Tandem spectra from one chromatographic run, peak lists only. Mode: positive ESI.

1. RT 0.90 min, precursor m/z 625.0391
strong (>30%): 622.029
medium (5-30%): 540.005 623.031
weak (<5%): 475.994 477.989 558.016

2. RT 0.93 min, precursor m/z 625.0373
strong (>30%): 622.029
medium (5-30%): 540.006 623.032
weak (<5%): 475.994 477.989 558.016

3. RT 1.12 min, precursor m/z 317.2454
strong (>30%): 105.033 149.060
medium (5-30%): 106.037 150.064
weak (<5%): 95.051

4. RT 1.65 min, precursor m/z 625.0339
strong (>30%): 622.029
medium (5-30%): 540.006 623.032
weak (<5%): 475.995 477.990 558.017

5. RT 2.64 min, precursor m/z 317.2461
strong (>30%): 105.034 149.060
medium (5-30%): 150.065
weak (<5%): 106.037

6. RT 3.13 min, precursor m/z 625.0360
strong (>30%): 622.029
medium (5-30%): 540.006 623.032
weak (<5%): 393.971 475.993 477.988 558.017

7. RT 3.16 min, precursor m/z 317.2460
strong (>30%): 105.034 149.060
medium (5-30%): 150.064
weak (<5%): 106.040

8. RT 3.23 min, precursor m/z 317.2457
strong (>30%): 105.033 149.061
medium (5-30%): 150.064
weak (<5%): 106.037

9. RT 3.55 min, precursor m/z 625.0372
strong (>30%): 622.029
medium (5-30%): 540.006 623.032
weak (<5%): 477.989 558.016

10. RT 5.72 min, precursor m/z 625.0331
strong (>30%): 622.029
medium (5-30%): 540.007 623.032
weak (<5%): 475.994 477.989 558.015

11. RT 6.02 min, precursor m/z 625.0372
strong (>30%): 622.029
medium (5-30%): 540.006 623.032
weak (<5%): 393.970 455.988 475.993 477.990 558.016

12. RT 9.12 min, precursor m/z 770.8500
strong (>30%): 226.951
medium (5-30%): 129.985 158.963 227.953 265.962 294.938 362.929 430.909

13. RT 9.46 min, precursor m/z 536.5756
strong (>30%): 536.577
medium (5-30%): 129.988 184.890 265.965 284.291
weak (<5%): 158.965 197.974 282.282 285.296 534.597

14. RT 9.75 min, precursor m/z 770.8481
strong (>30%): 226.952
medium (5-30%): 90.976 158.967 227.954 265.965 294.937 362.928 430.916
weak (<5%): 129.989 768.520

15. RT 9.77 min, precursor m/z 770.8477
strong (>30%): 226.952
medium (5-30%): 158.965 227.955 265.960 294.941 362.925 430.913
weak (<5%): 90.978 129.988 320.863

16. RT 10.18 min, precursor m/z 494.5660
strong (>30%): 158.965 226.953 494.567
medium (5-30%): 90.977 184.889 492.548
weak (<5%): 129.987

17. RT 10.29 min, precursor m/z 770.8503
strong (>30%): 226.952
medium (5-30%): 158.965 265.965 294.936 362.925 430.915
weak (<5%): 90.977 129.987 243.942 767.722

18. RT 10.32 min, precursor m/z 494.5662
strong (>30%): 90.977 158.965 494.566
medium (5-30%): 129.989 184.891 226.953 242.852 492.556
weak (<5%): 107.968 218.920

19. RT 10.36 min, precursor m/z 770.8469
strong (>30%): 226.952
medium (5-30%): 129.987 158.965 227.957 265.964 294.942 362.927 430.915
weak (<5%): 90.976 767.718

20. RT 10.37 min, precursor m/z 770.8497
strong (>30%): 226.952
medium (5-30%): 158.966 265.963 362.929 430.915
weak (<5%): 90.978 243.942 294.939 363.934 768.329

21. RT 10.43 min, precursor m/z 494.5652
strong (>30%): 90.977 158.965 226.952 494.568
medium (5-30%): 242.850 492.557
weak (<5%): 129.990 254.286

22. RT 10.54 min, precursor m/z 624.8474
strong (>30%): 622.029
medium (5-30%): 226.951 540.005 623.031
weak (<5%): 158.965 216.923 393.973 475.995 477.989 558.016

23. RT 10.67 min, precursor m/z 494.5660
strong (>30%): 90.978 158.965 226.951 494.565
medium (5-30%): 129.989 492.556

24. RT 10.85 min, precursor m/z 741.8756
strong (>30%): 226.953 265.964
medium (5-30%): 90.976 129.986 158.966 197.977 200.951 362.928 401.936 469.924

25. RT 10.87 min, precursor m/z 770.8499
strong (>30%): 226.952
medium (5-30%): 158.965 227.955 265.964 294.942 362.928 430.913
weak (<5%): 498.901 767.732 768.518

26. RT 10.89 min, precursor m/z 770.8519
strong (>30%): 226.952
medium (5-30%): 158.965 265.962 294.940 362.927 430.913
weak (<5%): 129.988 227.957 768.128 768.338

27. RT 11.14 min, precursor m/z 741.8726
strong (>30%): 158.965 226.952 265.964
medium (5-30%): 90.977 129.988 197.978 362.928 401.939 469.923 738.503

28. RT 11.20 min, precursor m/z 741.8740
strong (>30%): 226.953 265.963
medium (5-30%): 129.987 158.964 197.976 200.953 362.926 401.941 469.929 738.499

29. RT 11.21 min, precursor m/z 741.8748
strong (>30%): 226.952 265.963
medium (5-30%): 129.988 158.964 197.975 266.965 362.927 401.937
weak (<5%): 430.915 469.920

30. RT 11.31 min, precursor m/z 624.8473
strong (>30%): 622.028
medium (5-30%): 226.953 540.007 623.032
weak (<5%): 158.964 216.922 393.970 475.992 477.990 558.016

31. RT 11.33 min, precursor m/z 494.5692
strong (>30%): 90.977 158.964 226.953 494.568
medium (5-30%): 492.559

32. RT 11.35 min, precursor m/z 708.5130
strong (>30%): 226.952 265.965 495.268 551.330 552.333 607.390 663.455 664.456
medium (5-30%): 129.988 608.399

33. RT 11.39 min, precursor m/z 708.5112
strong (>30%): 158.965 226.952 265.962 495.266 551.330 552.333 607.392 608.393 663.454 664.458

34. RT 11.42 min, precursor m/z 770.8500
strong (>30%): 226.952
medium (5-30%): 90.977 158.964 265.963 294.941 362.926 430.914
weak (<5%): 129.987 227.954 498.897

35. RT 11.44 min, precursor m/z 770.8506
strong (>30%): 226.952
medium (5-30%): 158.964 265.962 294.943 362.925 430.915
weak (<5%): 90.977 129.987 227.957 498.899

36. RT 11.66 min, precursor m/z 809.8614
strong (>30%): 226.952 265.963
medium (5-30%): 90.978 129.987 158.965 266.969 294.937 362.929 401.940 430.912

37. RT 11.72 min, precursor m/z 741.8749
strong (>30%): 226.952 265.964
medium (5-30%): 90.977 129.988 158.965 197.977 266.967 362.928 401.940 469.922

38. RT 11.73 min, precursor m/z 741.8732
strong (>30%): 226.952 265.964
medium (5-30%): 90.978 129.988 158.965 197.978 362.927 401.939 430.912 469.927

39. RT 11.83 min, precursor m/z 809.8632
strong (>30%): 226.952 265.963
medium (5-30%): 129.990 158.964 197.975 266.970 362.928 401.937 430.911 469.925

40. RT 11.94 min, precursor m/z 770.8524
strong (>30%): 226.952
medium (5-30%): 90.976 158.965 227.956 265.960 294.940 362.927 430.913
weak (<5%): 767.720 768.526

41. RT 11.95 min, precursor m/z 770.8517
strong (>30%): 226.952
medium (5-30%): 90.977 158.965 265.964 294.939 362.926 430.914
weak (<5%): 227.955 498.897 768.124

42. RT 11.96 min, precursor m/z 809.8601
strong (>30%): 226.952 265.963
medium (5-30%): 90.977 129.987 158.965 294.942 362.924 401.937 430.918 469.925

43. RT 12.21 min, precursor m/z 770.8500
strong (>30%): 226.952
medium (5-30%): 90.977 158.965 294.939 362.926 430.914
weak (<5%): 227.956 363.928 498.900

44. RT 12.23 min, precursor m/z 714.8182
strong (>30%): 158.965 226.952 306.895
medium (5-30%): 90.977 238.908 260.892 262.905 308.891 374.881 442.872

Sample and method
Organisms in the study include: Mus musculus, Trypanosoma cruzi
MS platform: impact
Preparation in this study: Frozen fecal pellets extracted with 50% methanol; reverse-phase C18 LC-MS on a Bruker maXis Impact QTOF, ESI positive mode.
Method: LC-MS C18 positive ESI, maXis Impact
